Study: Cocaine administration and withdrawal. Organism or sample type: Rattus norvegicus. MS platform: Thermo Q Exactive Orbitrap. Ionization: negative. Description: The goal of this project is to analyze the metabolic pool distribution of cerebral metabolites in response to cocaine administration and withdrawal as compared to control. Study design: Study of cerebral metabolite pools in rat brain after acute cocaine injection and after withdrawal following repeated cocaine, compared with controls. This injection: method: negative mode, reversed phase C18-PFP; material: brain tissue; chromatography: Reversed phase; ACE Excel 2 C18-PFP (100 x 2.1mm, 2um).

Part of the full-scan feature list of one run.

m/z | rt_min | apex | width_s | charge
604.8 | 4.67 | 5.8e3 | 3 | -
439.2 | 4.68 | 1.4e4 | 2 | -
375.1 | 4.68 | 9.3e3 | 3 | -
974.8 | 4.68 | 5.7e3 | 2 | 1
414.3 | 4.68 | 6.9e3 | 4 | -
247.0 | 4.69 | 6.2e3 | 6 | -
278.2 | 4.69 | 6.1e3 | 2 | -
444.2 | 4.69 | 6.0e3 | 4 | -
371.1 | 4.70 | 6.0e3 | 8 | -
335.3 | 4.71 | 4.7e4 | 2 | 1
364.2 | 4.71 | 3.9e4 | 2 | 1
357.1 | 4.71 | 1.3e4 | 3 | 1
448.1 | 4.71 | 1.0e4 | 3 | -
167.0 | 4.71 | 9.9e3 | 13 | 1
382.2 | 4.71 | 6.9e3 | 3 | -
422.3 | 4.73 | 4.3e4 | 2 | 1
315.2 | 4.73 | 2.4e4 | 3 | -
440.3 | 4.73 | 8.3e3 | 16 | -
271.2 | 4.73 | 6.6e3 | 2 | -
791.0 | 4.74 | 6.2e3 | 4 | 1
301.2 | 4.75 | 1.4e4 | 3 | 1
356.8 | 4.75 | 1.2e4 | 6 | -
370.4 | 4.75 | 7.7e3 | 3 | -
401.0 | 4.76 | 8.5e3 | 10 | -
226.2 | 4.76 | 6.8e3 | 5 | -
272.8 | 4.78 | 7.2e3 | 12 | -
213.2 | 4.78 | 1.7e4 | 2 | 1
356.2 | 4.78 | 1.5e4 | 2 | -
425.2 | 4.78 | 1.4e4 | 2 | 1
281.2 | 4.78 | 9.3e3 | 2 | -
359.3 | 4.80 | 3.9e4 | 2 | 1
355.2 | 4.80 | 7.6e3 | 3 | -
374.2 | 4.81 | 2.1e4 | 2 | -
227.2 | 4.81 | 1.4e4 | 2 | -
502.3 | 4.81 | 1.2e4 | 2 | 1
350.2 | 4.81 | 6.1e3 | 3 | -
348.2 | 4.82 | 7.5e3 | 3 | -
505.7 | 4.82 | 1.3e4 | 2 | -
471.3 | 4.82 | 1.0e4 | 4 | 1
294.2 | 4.82 | 9.9e3 | 4 | -
861.2 | 4.82 | 7.3e3 | 5 | -
317.2 | 4.83 | 1.6e4 | 2 | -
406.3 | 4.83 | 1.0e4 | 3 | -
209.1 | 4.83 | 8.2e3 | 2 | 1
471.2 | 4.83 | 7.1e3 | 4 | -
405.3 | 4.84 | 1.4e4 | 2 | -
345.5 | 4.85 | 3.0e4 | 2 | 1
344.5 | 4.85 | 2.6e4 | 2 | -
857.4 | 4.85 | 2.5e4 | 3 | -
343.5 | 4.85 | 1.5e4 | 2 | -
342.5 | 4.85 | 1.1e4 | 3 | -
340.4 | 4.85 | 6.5e3 | 2 | -
172.1 | 4.85 | 5.9e3 | 2 | -
338.3 | 4.85 | 5.8e3 | 3 | -
999.8 | 4.86 | 2.4e4 | 2 | -
877.0 | 4.86 | 7.3e3 | 2 | 1
332.4 | 4.86 | 5.9e3 | 5 | -
871.5 | 4.86 | 5.7e3 | 4 | -
156.1 | 4.86 | 3.1e4 | 1 | -
335.2 | 4.86 | 3.0e4 | 2 | 1
325.3 | 4.86 | 1.2e4 | 2 | 1
441.2 | 4.86 | 8.8e3 | 2 | -
322.2 | 4.86 | 8.6e3 | 2 | -
861.6 | 4.86 | 8.3e3 | 4 | -
453.3 | 4.86 | 7.3e3 | 2 | -
524.5 | 4.86 | 6.9e3 | 3 | -
388.3 | 4.86 | 6.4e3 | 4 | -
213.2 | 4.87 | 4.8e4 | 2 | 1
693.6 | 4.87 | 1.8e4 | 2 | 1
337.3 | 4.87 | 1.7e4 | 2 | -
392.3 | 4.87 | 8.9e3 | 3 | -
197.1 | 4.87 | 7.2e3 | 4 | -
272.3 | 4.87 | 5.7e3 | 4 | -
455.4 | 4.88 | 2.0e4 | 2 | 1
239.2 | 4.88 | 1.0e4 | 2 | -
762.3 | 4.88 | 8.9e3 | 3 | -
431.4 | 4.88 | 7.3e3 | 2 | -
287.3 | 4.88 | 2.8e4 | 2 | 1
383.2 | 4.88 | 1.1e4 | 3 | -
477.4 | 4.88 | 8.9e3 | 2 | -
348.3 | 4.88 | 7.7e3 | 2 | -
397.3 | 4.89 | 4.6e4 | 2 | 1
386.4 | 4.89 | 5.9e3 | 2 | -
229.1 | 4.90 | 3.7e4 | 2 | -
298.3 | 4.90 | 3.7e4 | 2 | 1
481.0 | 4.90 | 1.4e4 | 4 | -
491.5 | 4.90 | 1.3e4 | 1 | -
891.2 | 4.90 | 9.8e3 | 2 | -
396.5 | 4.90 | 8.8e3 | 3 | -
381.2 | 4.91 | 3.3e4 | 2 | 1
236.2 | 4.91 | 2.8e4 | 2 | -
886.4 | 4.91 | 1.2e4 | 3 | -
195.2 | 4.91 | 1.2e4 | 2 | -
867.4 | 4.91 | 9.2e3 | 3 | -
379.3 | 4.91 | 8.6e3 | 2 | -
223.1 | 4.91 | 7.7e3 | 3 | -
469.2 | 4.91 | 6.8e3 | 5 | -
980.2 | 4.91 | 6.5e3 | 2 | -
834.5 | 4.91 | 5.8e3 | 2 | -
949.5 | 4.91 | 5.7e3 | 2 | -
187.2 | 4.91 | 1.8e4 | 2 | -
380.1 | 4.91 | 1.6e4 | 2 | -
281.2 | 4.91 | 1.2e4 | 2 | -
235.1 | 4.91 | 9.9e3 | 2 | -
303.1 | 4.91 | 9.6e3 | 2 | -
257.2 | 4.91 | 9.4e3 | 2 | -
260.1 | 4.92 | 2.5e4 | 2 | -
311.3 | 4.92 | 2.4e4 | 6 | -
433.3 | 4.92 | 9.7e3 | 1 | -
390.3 | 4.92 | 5.9e3 | 7 | -
183.1 | 4.93 | 1.6e4 | 2 | -
535.4 | 4.93 | 1.3e4 | 2 | 1
965.3 | 4.93 | 8.0e3 | 3 | -
483.2 | 4.93 | 8.0e3 | 4 | -
911.8 | 4.93 | 5.8e3 | 2 | -
376.3 | 4.93 | 3.7e4 | 2 | 1
324.9 | 4.93 | 1.8e4 | 3 | 1
297.1 | 4.93 | 1.0e4 | 2 | -
505.3 | 4.93 | 7.7e3 | 7 | -
565.4 | 4.93 | 7.3e3 | 2 | -
360.3 | 4.93 | 6.2e3 | 2 | -
341.4 | 4.94 | 1.4e4 | 3 | -
885.3 | 4.94 | 7.2e3 | 2 | -
315.3 | 4.95 | 2.3e4 | 2 | -
250.2 | 4.95 | 2.2e4 | 2 | -
335.2 | 4.95 | 2.1e4 | 3 | -
487.5 | 4.95 | 1.1e4 | 2 | -
342.3 | 4.95 | 1.1e4 | 2 | -
940.7 | 4.95 | 8.4e3 | 4 | -
431.3 | 4.95 | 7.9e3 | 2 | -
267.2 | 4.96 | 4.9e4 | 2 | -
253.2 | 4.96 | 1.8e4 | 2 | 1
265.2 | 4.96 | 1.5e4 | 9 | -
327.3 | 4.96 | 8.8e3 | 3 | -
952.1 | 4.96 | 5.7e3 | 4 | -
319.3 | 4.96 | 2.5e4 | 2 | 1
491.1 | 4.96 | 1.1e4 | 2 | -
167.0 | 4.96 | 9.4e3 | 6 | -
406.4 | 4.96 | 5.9e3 | 2 | -
339.3 | 4.97 | 1.6e4 | 3 | -
399.2 | 4.97 | 1.4e4 | 3 | -
207.1 | 4.97 | 1.4e4 | 2 | -
457.4 | 4.97 | 8.4e3 | 2 | 1
913.9 | 4.97 | 6.1e3 | 4 | -
449.2 | 4.98 | 2.4e4 | 2 | 1
313.3 | 4.98 | 1.5e4 | 8 | -
309.2 | 4.98 | 1.4e4 | 6 | 1
412.9 | 4.98 | 1.3e4 | 2 | -
380.1 | 4.98 | 1.0e4 | 2 | -
490.4 | 4.98 | 6.6e3 | 3 | -
389.1 | 4.98 | 6.2e3 | 4 | -
323.3 | 4.98 | 5.8e3 | 3 | -
497.2 | 4.99 | 3.7e4 | 3 | 1
536.3 | 4.99 | 2.4e4 | 2 | 1
519.2 | 4.99 | 2.2e4 | 3 | 1
277.2 | 4.99 | 1.8e4 | 2 | -
325.3 | 4.99 | 1.6e4 | 3 | 1
475.4 | 4.99 | 1.3e4 | 3 | -
583.5 | 4.99 | 6.6e3 | 3 | -
387.3 | 4.99 | 6.6e3 | 2 | -
954.3 | 4.99 | 6.3e3 | 4 | -
422.3 | 5.00 | 4.0e4 | 1 | -
195.2 | 5.00 | 2.4e4 | 2 | 1
248.2 | 5.00 | 2.1e4 | 3 | -
989.4 | 5.00 | 7.4e3 | 2 | -
580.6 | 5.00 | 7.1e3 | 3 | -
273.0 | 5.00 | 6.3e3 | 6 | -
464.4 | 5.00 | 3.3e4 | 2 | 1
343.4 | 5.00 | 1.5e4 | 4 | -
287.1 | 5.00 | 1.2e4 | 3 | -
825.6 | 5.00 | 7.4e3 | 8 | -
486.3 | 5.00 | 7.3e3 | 2 | -
649.0 | 5.00 | 7.2e3 | 4 | -
602.3 | 5.00 | 6.9e3 | 4 | -
522.4 | 5.00 | 6.2e3 | 4 | -
524.4 | 5.00 | 6.2e3 | 2 | -
805.6 | 5.00 | 5.9e3 | 6 | -
513.2 | 5.01 | 2.1e4 | 3 | -
990.7 | 5.01 | 1.3e4 | 3 | -
355.2 | 5.01 | 1.2e4 | 2 | -
905.2 | 5.01 | 9.2e3 | 3 | 1
966.6 | 5.01 | 7.8e3 | 2 | 1
452.5 | 5.01 | 7.6e3 | 4 | -
428.6 | 5.01 | 7.2e3 | 3 | -
895.4 | 5.01 | 7.2e3 | 4 | 1
894.3 | 5.01 | 6.5e3 | 4 | -
958.7 | 5.01 | 6.4e3 | 7 | -
453.2 | 5.02 | 4.0e4 | 2 | 1
257.3 | 5.02 | 3.2e4 | 2 | 1
943.4 | 5.02 | 2.7e4 | 2 | 1
859.6 | 5.02 | 2.5e4 | 2 | 1
539.0 | 5.02 | 2.4e4 | 2 | 1
903.2 | 5.02 | 2.2e4 | 3 | -
429.4 | 5.02 | 1.9e4 | 2 | 1
505.1 | 5.02 | 1.6e4 | 3 | 1
922.1 | 5.02 | 1.4e4 | 2 | 1
472.6 | 5.02 | 1.4e4 | 3 | -
446.5 | 5.02 | 1.2e4 | 3 | -
376.2 | 5.02 | 8.4e3 | 2 | -
512.6 | 5.02 | 7.9e3 | 7 | -
383.3 | 5.02 | 7.3e3 | 3 | -
236.3 | 5.02 | 6.0e3 | 3 | -
468.6 | 5.02 | 5.7e3 | 3 | -
239.2 | 5.02 | 3.0e4 | 2 | -
292.1 | 5.02 | 2.7e4 | 2 | -
596.9 | 5.02 | 2.0e4 | 3 | 1
575.2 | 5.02 | 1.4e4 | 3 | 1
700.5 | 5.02 | 9.8e3 | 4 | -
619.3 | 5.02 | 8.9e3 | 3 | -
467.3 | 5.02 | 6.7e3 | 4 | -
999.7 | 5.02 | 6.5e3 | 5 | -
477.5 | 5.02 | 5.7e3 | 6 | -
215.2 | 5.03 | 3.0e4 | 2 | -
447.2 | 5.03 | 2.3e4 | 2 | 1
211.2 | 5.03 | 1.9e4 | 3 | -
299.3 | 5.03 | 1.7e4 | 3 | -
300.2 | 5.03 | 1.7e4 | 3 | -
217.2 | 5.03 | 1.3e4 | 2 | -
268.3 | 5.03 | 1.2e4 | 4 | -
552.8 | 5.03 | 9.6e3 | 3 | -
532.4 | 5.03 | 7.6e3 | 4 | -
885.0 | 5.03 | 7.6e3 | 4 | -
804.8 | 5.03 | 7.2e3 | 3 | -
948.3 | 5.03 | 6.9e3 | 7 | -
996.5 | 5.03 | 6.4e3 | 3 | -
621.1 | 5.03 | 6.2e3 | 4 | -
853.7 | 5.03 | 6.2e3 | 2 | -
874.0 | 5.03 | 5.7e3 | 4 | -
227.2 | 5.04 | 4.6e4 | 2 | -
285.1 | 5.04 | 3.8e4 | 2 | -
235.2 | 5.04 | 3.3e4 | 3 | -
341.3 | 5.04 | 2.9e4 | 2 | 1
194.9 | 5.04 | 2.4e4 | 2 | -
449.3 | 5.04 | 1.9e4 | 2 | -
448.6 | 5.04 | 1.1e4 | 4 | -
398.5 | 5.04 | 7.0e3 | 2 | -
785.4 | 5.04 | 6.7e3 | 6 | -
607.5 | 5.05 | 3.6e4 | 2 | 1
417.3 | 5.05 | 1.4e4 | 2 | -
349.2 | 5.05 | 7.8e3 | 6 | -
631.2 | 5.05 | 6.9e3 | 7 | -
510.6 | 5.05 | 6.5e3 | 2 | -
451.4 | 5.05 | 6.0e3 | 8 | -
637.2 | 5.05 | 1.3e4 | 2 | -
393.0 | 5.05 | 1.3e4 | 2 | -
531.4 | 5.05 | 1.2e4 | 3 | -
288.9 | 5.05 | 1.1e4 | 2 | -
509.5 | 5.05 | 1.0e4 | 3 | -
640.8 | 5.05 | 9.7e3 | 3 | -
613.2 | 5.05 | 5.9e3 | 6 | -
487.0 | 5.05 | 5.9e3 | 2 | -
230.2 | 5.06 | 1.3e4 | 2 | -
441.3 | 5.06 | 9.8e3 | 3 | -
353.2 | 5.06 | 9.4e3 | 6 | -
294.3 | 5.06 | 8.4e3 | 5 | -
358.2 | 5.06 | 8.2e3 | 4 | -
847.6 | 5.06 | 7.4e3 | 3 | 1
386.3 | 5.06 | 6.8e3 | 8 | -
354.3 | 5.06 | 6.4e3 | 3 | -
523.3 | 5.06 | 5.9e3 | 3 | -
481.4 | 5.06 | 5.7e3 | 9 | -
369.3 | 5.06 | 5.7e3 | 9 | -
316.1 | 5.07 | 4.1e4 | 4 | -
206.3 | 5.07 | 1.3e4 | 2 | -
936.8 | 5.07 | 1.2e4 | 3 | -
560.5 | 5.07 | 8.2e3 | 3 | -
853.0 | 5.07 | 8.2e3 | 2 | -
436.7 | 5.07 | 8.0e3 | 6 | -
442.2 | 5.07 | 7.8e3 | 4 | -
680.4 | 5.07 | 6.4e3 | 2 | -
194.1 | 5.07 | 5.2e4 | 2 | -
291.2 | 5.07 | 1.5e4 | 6 | -
145.0 | 5.07 | 1.4e4 | 44 | -
658.2 | 5.07 | 8.0e3 | 2 | -
322.3 | 5.07 | 7.4e3 | 3 | -
476.5 | 5.07 | 7.3e3 | 9 | -
991.3 | 5.07 | 7.2e3 | 3 | -
185.0 | 5.08 | 2.8e4 | 3 | -
413.2 | 5.08 | 1.8e4 | 2 | -
385.4 | 5.08 | 1.3e4 | 2 | -
205.2 | 5.08 | 9.1e3 | 2 | -
976.7 | 5.08 | 9.0e3 | 2 | 1
605.1 | 5.08 | 6.4e3 | 4 | -
418.3 | 5.08 | 6.3e3 | 8 | -
924.3 | 5.08 | 6.2e3 | 7 | -
979.0 | 5.08 | 5.8e3 | 3 | -
356.8 | 5.09 | 1.2e4 | 11 | -
633.2 | 5.09 | 7.7e3 | 4 | -
624.9 | 5.09 | 6.7e3 | 5 | -
505.5 | 5.09 | 6.5e3 | 3 | -
601.7 | 5.09 | 5.9e3 | 3 | -
209.1 | 5.10 | 2.4e4 | 2 | -
517.3 | 5.10 | 1.5e4 | 2 | -
479.3 | 5.10 | 1.3e4 | 2 | -
412.3 | 5.10 | 1.2e4 | 2 | -
363.3 | 5.10 | 7.3e3 | 4 | -
440.4 | 5.10 | 7.1e3 | 3 | -
258.2 | 5.10 | 7.0e3 | 3 | -
646.3 | 5.10 | 6.2e3 | 6 | -
837.5 | 5.10 | 6.1e3 | 3 | -
954.3 | 5.10 | 5.9e3 | 4 | -
265.3 | 5.10 | 2.6e4 | 3 | 1
382.4 | 5.10 | 1.5e4 | 3 | -
346.3 | 5.10 | 1.2e4 | 2 | -
355.3 | 5.10 | 1.1e4 | 5 | -
367.4 | 5.10 | 9.5e3 | 3 | 1
862.6 | 5.10 | 8.9e3 | 2 | 1
661.5 | 5.10 | 8.3e3 | 2 | -
900.5 | 5.10 | 7.4e3 | 3 | 1
632.4 | 5.10 | 6.9e3 | 5 | -
348.4 | 5.10 | 6.4e3 | 5 | -
421.3 | 5.10 | 6.1e3 | 3 | -
565.3 | 5.10 | 6.1e3 | 2 | -
423.2 | 5.10 | 5.9e3 | 5 | -
849.5 | 5.10 | 5.8e3 | 7 | -
889.0 | 5.11 | 1.3e4 | 3 | -
325.3 | 5.11 | 1.2e4 | 3 | -
739.1 | 5.11 | 7.8e3 | 3 | -
629.5 | 5.11 | 7.5e3 | 5 | -
934.9 | 5.11 | 6.8e3 | 4 | -
426.3 | 5.11 | 6.6e3 | 7 | -
612.4 | 5.11 | 6.5e3 | 4 | -
315.2 | 5.12 | 4.0e4 | 2 | -
609.3 | 5.12 | 1.1e4 | 2 | -
302.2 | 5.12 | 9.1e3 | 5 | -
460.4 | 5.12 | 7.1e3 | 2 | -
895.0 | 5.12 | 6.9e3 | 5 | -
387.2 | 5.12 | 6.1e3 | 5 | -
799.9 | 5.12 | 6.1e3 | 6 | -
801.3 | 5.12 | 5.7e3 | 5 | -
293.3 | 5.12 | 5.0e4 | 7 | -
301.1 | 5.12 | 2.1e4 | 3 | -
463.3 | 5.12 | 1.7e4 | 2 | -
703.2 | 5.12 | 1.4e4 | 2 | -
785.0 | 5.12 | 1.1e4 | 3 | 1
432.3 | 5.12 | 1.0e4 | 2 | -
763.8 | 5.12 | 1.0e4 | 2 | -
420.8 | 5.12 | 1.0e4 | 3 | -
975.2 | 5.12 | 9.9e3 | 2 | -
431.4 | 5.12 | 8.0e3 | 8 | -
697.1 | 5.12 | 6.5e3 | 6 | -
531.5 | 5.12 | 6.0e3 | 2 | -
647.6 | 5.12 | 5.7e3 | 4 | -
329.3 | 5.13 | 3.4e4 | 2 | -
764.6 | 5.13 | 1.2e4 | 2 | -
902.0 | 5.13 | 1.1e4 | 4 | -
725.3 | 5.13 | 7.9e3 | 3 | -
586.3 | 5.13 | 6.9e3 | 2 | -
111.1 | 5.13 | 6.8e3 | 2 | -
362.3 | 5.13 | 6.3e3 | 3 | -
767.1 | 5.13 | 6.1e3 | 3 | -
806.7 | 5.13 | 5.9e3 | 3 | -
498.4 | 5.14 | 3.5e4 | 2 | 1
290.2 | 5.14 | 3.2e4 | 1 | -
679.1 | 5.14 | 2.9e4 | 3 | 1
951.2 | 5.14 | 2.9e4 | 2 | 1
337.3 | 5.14 | 2.7e4 | 2 | 1
184.1 | 5.14 | 1.8e4 | 64 | -
740.6 | 5.14 | 1.8e4 | 3 | -
229.0 | 5.14 | 1.8e4 | 6 | 1
288.2 | 5.14 | 1.6e4 | 2 | -
233.2 | 5.14 | 1.5e4 | 2 | -
430.2 | 5.14 | 1.3e4 | 2 | -
500.4 | 5.14 | 1.1e4 | 2 | -
997.4 | 5.14 | 1.1e4 | 4 | -
715.3 | 5.14 | 8.4e3 | 8 | -
762.6 | 5.14 | 7.8e3 | 5 | -
722.5 | 5.14 | 7.5e3 | 3 | 1
280.3 | 5.14 | 7.1e3 | 2 | -
716.5 | 5.14 | 6.7e3 | 3 | -
701.1 | 5.14 | 1.7e4 | 3 | 1
563.3 | 5.14 | 1.4e4 | 3 | -
539.3 | 5.14 | 1.3e4 | 2 | 1
762.1 | 5.14 | 1.3e4 | 3 | -
416.2 | 5.14 | 1.1e4 | 6 | -
492.3 | 5.14 | 1.1e4 | 3 | -
492.9 | 5.14 | 9.9e3 | 2 | -
744.5 | 5.14 | 5.9e3 | 8 | -
381.3 | 5.15 | 2.1e4 | 4 | -
129.0 | 5.15 | 1.0e4 | 3 | -
513.3 | 5.15 | 9.9e3 | 2 | -
521.3 | 5.15 | 7.6e3 | 3 | -
421.1 | 5.15 | 7.0e3 | 2 | -
319.3 | 5.16 | 4.8e4 | 4 | 1
457.3 | 5.16 | 3.9e4 | 2 | -
475.2 | 5.16 | 3.4e4 | 2 | 1
402.1 | 5.16 | 2.3e4 | 3 | -
87.0 | 5.16 | 8.9e3 | 2 | -
572.2 | 5.16 | 8.8e3 | 2 | -
916.4 | 5.16 | 8.7e3 | 2 | -
750.3 | 5.16 | 8.6e3 | 1 | -
744.1 | 5.16 | 7.1e3 | 6 | -
766.3 | 5.16 | 6.9e3 | 3 | -
844.3 | 5.16 | 6.1e3 | 6 | -
270.2 | 5.16 | 3.4e4 | 1 | -
496.6 | 5.16 | 2.3e4 | 1 | -
493.4 | 5.16 | 2.2e4 | 3 | -
518.3 | 5.16 | 1.9e4 | 2 | -
860.9 | 5.16 | 1.9e4 | 3 | -
505.2 | 5.16 | 1.7e4 | 3 | 1
